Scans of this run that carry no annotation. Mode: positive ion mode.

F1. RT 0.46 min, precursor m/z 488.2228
Ion m/z   Abundance
-------------------
84.080    5
86.060    8
101.071   8
129.065   12
129.101   23
132.065   27
141.068   4
141.100   4
143.083   7
146.060   5
167.083   4
171.078   8
173.056   8
175.108   4
179.083   6
186.123   7
187.074   5
195.076   54
196.078   8
213.087   5
223.072   100
224.074   13
226.116   5
232.145   5
244.092   4
260.126   10
294.143   10
295.149   5
299.170   8
322.142   10
357.175   13
358.178   7
396.186   5
414.201   5
418.233   4
475.249   5

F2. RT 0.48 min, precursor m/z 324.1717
Ion m/z   Abundance
-------------------
70.065    10
84.080    62
86.059    6
86.096    81
88.038    7
101.070   12
116.070   6
117.066   29
127.050   18
128.071   7
129.065   10
129.102   76
130.086   92
131.089   8
141.101   7
143.118   100
144.121   6
145.061   43
147.112   89
148.115   6
158.093   7
169.134   21
170.135   6
171.113   22
173.056   76
175.121   13
179.119   7
183.113   11
200.138   9
201.123   14
216.099   6
218.149   32
229.117   13
240.134   10
275.171   58
286.139   16

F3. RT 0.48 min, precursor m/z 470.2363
Ion m/z   Abundance
-------------------
70.064    31
86.059    23
90.055    11
115.086   9
127.086   65
132.065   15
141.103   16
143.081   14
147.076   28
153.102   8
155.081   37
169.096   13
171.076   51
188.102   10
195.077   61
196.080   7
197.103   35
204.135   11
214.126   21
223.071   100
224.073   9
226.120   11
242.113   30
268.129   17
285.153   8
294.145   11
311.173   9
313.153   13
315.167   7
322.143   8
339.165   12
361.680   14
384.198   9
427.242   38
438.206   8
455.236   25

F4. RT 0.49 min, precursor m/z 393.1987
Ion m/z   Abundance
-------------------
70.065    67
84.044    17
84.080    15
86.059    14
88.039    28
100.040   11
101.070   54
112.088   13
115.087   22
116.070   15
127.050   94
127.086   54
129.066   11
140.083   16
145.061   42
155.081   92
157.104   11
158.093   39
168.073   14
169.132   82
171.076   11
172.071   12
172.106   17
173.055   34
173.089   20
175.118   54
190.082   12
215.115   30
226.081   17
232.141   100
236.138   11
238.082   15
266.113   16
298.171   17
331.211   38
337.189   17

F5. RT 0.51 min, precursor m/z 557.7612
Ion m/z   Abundance
-------------------
70.065    10
86.059    3
127.086   12
129.101   4
141.065   5
155.082   29
156.085   3
157.096   3
159.076   10
169.097   4
171.077   6
187.070   10
199.107   5
217.119   92
218.121   8
226.117   4
250.093   6
252.135   5
256.130   18
257.129   2
268.131   2
274.139   37
275.145   5
309.192   3
315.167   6
339.167   3
341.145   2
353.181   5
365.194   2
371.192   100
372.195   23
373.196   3
385.693   6
388.221   4
389.167   3
485.237   6

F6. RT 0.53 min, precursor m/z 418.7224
Ion m/z   Abundance
-------------------
70.065    42
101.071   8
110.070   4
112.086   4
115.086   17
116.071   4
127.086   100
128.089   9
139.086   5
140.081   5
141.102   15
155.081   96
156.085   9
158.092   11
167.082   4
169.097   8
172.107   6
175.119   13
198.125   9
208.108   9
212.139   7
215.114   6
226.119   26
238.119   4
243.145   6
255.145   33
256.147   5
265.130   4
266.115   6
269.160   4
272.172   7
283.140   16
312.167   22
313.169   4
329.193   15
390.212   4

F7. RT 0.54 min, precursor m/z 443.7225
Ion m/z   Abundance
-------------------
70.064    36
84.044    18
99.055    25
101.071   16
102.055   68
115.086   43
117.064   24
127.050   34
127.086   44
129.102   23
130.050   13
143.117   23
145.060   40
155.082   28
157.097   24
158.093   41
169.060   14
171.075   14
172.108   19
175.119   92
187.108   65
188.108   13
189.088   28
199.071   17
226.118   31
228.097   17
240.132   16
256.093   31
257.160   17
266.114   12
270.150   16
274.142   16
283.139   35
314.184   14
331.209   100
332.207   15

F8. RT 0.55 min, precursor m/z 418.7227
Ion m/z   Abundance
-------------------
70.065    43
71.068    4
101.071   6
112.086   4
115.086   17
116.070   4
127.086   100
128.089   9
139.087   4
140.081   6
141.102   13
155.081   86
156.085   9
158.092   11
169.097   6
172.109   7
175.119   15
186.089   4
198.122   9
208.107   10
212.140   9
215.114   5
226.119   22
238.119   7
243.146   7
248.103   4
255.145   30
256.146   4
265.132   4
266.115   5
269.160   4
272.171   7
283.140   14
312.167   20
313.172   4
329.192   17

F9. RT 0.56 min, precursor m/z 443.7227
Ion m/z   Abundance
-------------------
70.065    41
84.044    25
99.054    37
101.070   18
102.055   100
115.087   36
116.070   18
117.066   41
126.054   21
127.049   36
127.087   40
129.102   27
130.050   15
141.066   17
143.117   22
145.060   28
155.082   46
157.098   27
158.092   33
169.061   15
171.077   22
172.107   20
175.119   96
187.070   18
187.108   34
189.087   30
199.071   14
226.118   38
228.098   24
240.135   18
256.094   25
270.150   20
283.139   56
331.211   86
332.209   21
411.232   17

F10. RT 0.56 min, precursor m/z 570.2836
Ion m/z   Abundance
-------------------
70.064    13
127.086   100
128.089   10
143.080   6
153.102   7
155.081   78
156.082   9
171.077   20
181.097   9
181.132   7
214.120   9
226.118   8
242.114   27
243.115   6
250.118   7
268.127   19
299.136   15
311.169   7
313.187   8
325.152   16
339.169   8
341.182   8
368.191   16
372.223   14
396.189   59
397.194   9
416.211   22
431.190   6
457.225   7
467.260   16
477.730   11
495.256   36
496.256   11
505.747   16
513.269   17
570.288   32

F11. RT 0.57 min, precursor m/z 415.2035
Ion m/z   Abundance
-------------------
70.065    44
86.059    18
110.071   7
115.086   15
116.071   7
127.086   100
128.088   7
129.100   6
139.086   6
140.082   6
141.102   14
143.081   10
155.081   82
158.092   13
167.083   6
169.098   9
171.079   9
175.119   24
198.125   10
208.107   10
212.139   10
215.115   11
226.119   25
238.116   5
243.144   9
255.145   40
266.115   6
272.172   8
283.139   21
295.145   6
299.131   9
312.166   29
313.170   5
329.193   20
379.685   6
411.196   5

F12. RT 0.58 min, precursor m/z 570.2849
Ion m/z   Abundance
-------------------
70.065    23
86.060    6
127.087   99
128.090   7
143.080   6
153.102   7
155.082   100
156.084   10
168.076   8
171.077   28
181.097   10
181.138   6
204.135   7
214.121   10
226.119   8
242.115   28
268.129   18
271.143   7
299.135   17
311.168   8
313.186   12
325.151   9
339.170   14
341.181   12
368.195   15
372.228   6
396.188   54
397.190   10
398.206   6
416.214   15
467.260   13
495.257   40
496.257   11
505.743   12
513.266   18
570.289   41

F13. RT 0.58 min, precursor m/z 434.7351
Ion m/z   Abundance
-------------------
70.065    11
72.081    15
86.060    34
116.069   7
127.086   15
129.066   5
129.102   13
130.100   5
141.101   20
143.082   43
144.086   6
155.081   20
156.079   5
157.097   100
158.094   16
169.096   20
171.075   38
175.120   42
186.130   5
226.116   14
227.125   6
228.131   9
236.140   34
269.159   9
286.148   10
299.133   5
303.179   18
311.172   6
318.130   5
321.169   33
321.672   20
326.184   7
339.166   9
357.193   11
374.212   37
375.216   7

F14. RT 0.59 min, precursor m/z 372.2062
Ion m/z   Abundance
-------------------
70.066    10
72.080    9
84.045    10
84.080    22
86.060    28
86.095    46
101.070   82
101.108   16
102.073   13
129.064   67
129.102   45
130.087   58
141.063   9
143.081   41
143.118   32
147.074   10
147.113   44
155.081   32
169.096   9
169.136   10
171.077   65
172.078   15
173.092   10
186.122   24
187.107   31
200.104   28
204.135   94
212.103   13
228.099   48
243.147   9
246.110   8
253.129   9
261.154   100
262.158   16
271.138   13
356.196   18

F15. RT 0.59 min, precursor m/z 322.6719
Ion m/z   Abundance
-------------------
70.065    14
84.045    8
86.060    60
86.096    85
87.097    7
98.062    5
102.054   16
112.086   13
115.086   21
116.069   43
117.071   8
120.080   12
130.098   9
141.066   25
143.082   52
143.118   90
144.120   5
154.062   11
158.093   43
159.076   23
171.078   60
172.076   9
175.119   100
187.071   20
208.106   6
215.116   6
226.118   7
227.103   18
238.118   6
252.092   5
253.094   6
269.125   9
287.134   5
288.141   6
300.122   15
317.146   7

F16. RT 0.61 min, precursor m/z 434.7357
Ion m/z   Abundance
-------------------
72.081    6
86.060    32
115.087   6
127.086   23
129.065   9
129.101   12
141.103   19
143.081   34
155.079   15
157.097   100
158.094   15
159.076   7
169.098   6
171.076   51
175.119   39
183.115   8
185.095   10
224.107   5
226.118   25
227.117   14
228.143   8
229.132   10
236.137   21
265.148   8
268.132   15
269.163   8
286.151   15
303.178   22
304.177   5
311.176   13
321.171   50
321.670   9
340.179   6
357.193   11
374.217   43
375.214   9

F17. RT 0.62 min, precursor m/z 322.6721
Ion m/z   Abundance
-------------------
68.049    14
70.064    9
84.045    8
86.059    66
86.096    52
102.055   20
112.086   10
113.071   5
115.086   9
116.071   23
125.071   5
130.096   9
133.097   4
141.065   20
143.081   47
143.117   100
144.122   5
154.060   7
158.093   38
159.077   35
171.076   32
172.071   6
175.119   80
176.124   8
187.072   13
188.075   4
208.110   4
226.118   7
227.100   8
238.121   7
269.123   19
272.125   5
286.151   6
287.135   10
300.119   12
304.162   13

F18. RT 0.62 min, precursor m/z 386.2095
Ion m/z   Abundance
-------------------
70.065    48
101.070   90
116.070   31
117.066   18
127.085   72
129.066   93
129.102   37
141.064   17
141.103   58
142.100   21
145.065   25
155.080   72
157.096   26
158.092   47
169.096   52
170.095   19
171.075   19
175.119   100
198.086   40
212.102   19
215.114   22
226.118   86
227.118   27
242.112   28
250.152   57
255.110   16
255.146   21
257.159   19
283.139   19
285.157   18
312.169   27
314.184   40
331.210   69
332.207   19
352.165   19
354.213   24

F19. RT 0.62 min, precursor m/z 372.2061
Ion m/z   Abundance
-------------------
84.045    9
84.081    29
86.060    43
86.095    39
101.071   91
110.070   8
115.085   8
127.048   8
127.083   11
129.067   90
129.102   72
130.085   35
132.098   9
143.081   62
143.118   42
144.087   8
144.121   12
147.112   32
155.082   12
171.077   47
172.105   8
173.092   18
185.094   11
186.086   10
186.122   28
187.104   17
189.124   9
200.101   23
204.134   96
224.138   14
228.099   36
246.108   18
253.125   11
261.157   100
262.153   9
356.192   19

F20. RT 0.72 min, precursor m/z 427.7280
Ion m/z   Abundance
-------------------
70.065    37
115.087   21
116.068   7
116.088   6
127.086   100
128.092   10
129.100   9
136.077   9
139.087   7
143.119   10
145.063   8
155.081   75
156.083   7
157.097   19
158.091   13
167.080   9
169.098   8
171.075   6
175.120   32
186.090   8
187.105   6
198.121   11
224.103   23
226.119   29
238.118   8
239.148   6
241.132   8
242.114   11
259.136   11
271.139   7
283.141   16
331.206   31
340.164   8
382.211   7
410.163   8
425.209   6

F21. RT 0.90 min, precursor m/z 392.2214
Ion m/z   Abundance
-------------------
70.064    41
84.080    11
86.060    14
120.080   61
127.087   48
129.065   13
129.102   44
130.086   28
147.112   14
155.082   42
156.080   7
166.087   39
169.134   50
171.113   19
177.102   21
181.096   10
186.122   16
189.086   40
190.081   6
197.128   13
199.110   11
204.135   100
205.137   18
210.973   7
212.104   12
223.109   21
226.154   10
238.117   18
239.126   6
254.152   11
256.131   19
283.177   8
303.206   19
327.203   7
328.190   20
351.189   12

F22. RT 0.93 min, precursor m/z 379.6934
Ion m/z   Abundance
-------------------
68.049    11
70.063    19
86.060    62
86.096    66
87.099    6
112.087   10
115.087   12
116.071   8
127.086   15
129.066   19
130.098   6
136.061   37
143.082   40
143.117   53
155.081   12
157.137   6
158.093   56
171.077   69
172.109   14
173.092   13
175.119   32
183.078   6
187.072   7
188.072   12
214.118   7
215.114   31
232.140   100
233.146   9
242.113   14
244.093   8
260.123   6
295.140   7
312.130   11
330.145   11
347.167   8
357.142   14

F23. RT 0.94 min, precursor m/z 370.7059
Ion m/z   Abundance
-------------------
70.065    17
72.081    18
94.063    7
110.071   6
114.092   13
115.087   7
120.043   4
127.085   36
129.106   4
136.061   4
140.079   5
141.102   8
143.078   4
155.081   35
158.092   9
159.112   100
160.116   12
167.084   7
170.097   4
175.118   14
187.108   8
195.076   5
212.138   8
213.127   6
215.113   7
226.118   15
228.987   5
249.144   11
255.144   30
269.160   7
272.173   8
295.147   6
312.165   17
329.192   16
330.195   5
352.164   4

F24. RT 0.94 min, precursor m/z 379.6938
Ion m/z   Abundance
-------------------
70.065    15
84.044    7
86.059    37
86.097    22
101.069   6
102.054   8
112.088   12
115.087   7
116.068   18
127.088   14
129.066   10
129.104   10
130.085   7
136.062   100
143.082   37
143.117   43
147.112   7
155.081   19
158.092   12
171.077   33
172.083   7
172.105   14
173.094   7
175.120   19
188.068   7
198.088   6
215.114   16
218.149   7
232.140   67
242.113   17
246.997   13
265.006   13
275.172   11
295.140   6
312.136   11
357.141   7

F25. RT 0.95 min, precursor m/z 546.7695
Ion m/z   Abundance
-------------------
70.066    15
127.086   100
128.088   6
129.103   8
130.085   11
143.082   17
147.077   5
147.113   13
155.081   74
156.084   6
169.095   9
171.075   42
173.092   6
186.125   8
240.135   5
268.128   26
284.158   8
297.158   5
311.175   8
325.155   11
333.179   15
355.157   8
368.188   6
375.659   5
385.195   5
396.197   7
400.222   6
422.205   5
453.212   5
460.729   5
469.734   10
470.233   5
501.262   12
518.254   10
525.234   6
545.260   5

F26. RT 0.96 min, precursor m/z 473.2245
Ion m/z   Abundance
-------------------
70.065    2
72.080    1
116.070   14
120.045   1
121.077   1
122.059   2
129.100   4
155.082   1
157.096   4
161.070   3
166.050   4
167.082   2
179.085   1
183.110   1
187.067   1
187.108   4
195.077   59
196.079   7
197.082   2
204.085   2
213.086   4
214.119   2
223.072   100
224.075   11
225.075   2
226.113   1
232.142   4
241.079   2
250.094   3
276.139   1
294.145   12
295.146   2
312.155   1
322.141   10
323.140   2
340.154   1

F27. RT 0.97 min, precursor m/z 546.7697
Ion m/z   Abundance
-------------------
70.065    28
86.060    15
86.094    6
120.080   6
127.085   100
128.090   10
129.103   11
142.051   6
143.078   7
147.074   7
155.082   51
156.082   8
171.077   38
172.078   9
173.083   5
183.112   6
186.121   6
211.107   6
226.120   8
230.114   5
242.113   8
258.145   13
268.130   28
297.163   6
308.123   8
333.183   10
384.697   6
438.194   10
438.234   5
469.733   7
501.264   14
502.267   6
518.264   9
518.762   10
525.225   5
545.253   5

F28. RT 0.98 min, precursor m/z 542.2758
Ion m/z   Abundance
-------------------
70.066    8
86.058    27
127.086   20
129.102   14
130.086   13
136.063   10
141.103   7
143.082   63
147.113   8
155.083   36
171.076   100
172.078   13
186.124   13
204.135   34
226.116   6
228.098   7
230.112   11
240.101   7
258.109   41
259.111   8
275.167   7
283.140   9
285.120   36
286.115   12
294.108   9
341.143   6
372.223   31
373.224   9
398.205   7
413.725   25
414.232   10
429.243   51
430.249   12
442.227   6
533.263   6
542.271   30

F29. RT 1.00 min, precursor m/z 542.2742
Ion m/z   Abundance
-------------------
86.059    35
86.095    6
127.087   18
129.100   11
130.085   8
136.061   7
141.102   12
143.081   63
144.085   10
155.080   24
169.098   11
171.076   100
172.077   9
186.121   9
204.135   36
212.106   8
226.118   12
230.112   16
240.100   15
257.124   10
258.109   37
260.121   7
275.172   9
285.119   34
286.123   9
294.110   6
327.133   7
370.209   10
372.225   30
373.224   8
411.235   9
413.721   8
414.231   7
429.247   49
430.248   11
542.273   21

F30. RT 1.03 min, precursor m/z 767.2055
Ion m/z   Abundance
-------------------
136.061   52
137.064   3
145.032   3
163.042   5
223.073   4
298.097   100
299.099   15
300.093   6
322.138   3
437.200   1

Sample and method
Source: Acinonyx jubatus
Instrument: maXis
Preparation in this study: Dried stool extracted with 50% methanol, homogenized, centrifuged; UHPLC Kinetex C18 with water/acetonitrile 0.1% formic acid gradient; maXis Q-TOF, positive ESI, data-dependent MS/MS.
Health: unhealthy (liver necrosis syndrome or other condition)
Material: feces
Project: SEED - Cheetah diet / liver necrosis study
Keywords: cheetah, liver, diet, food, fecal
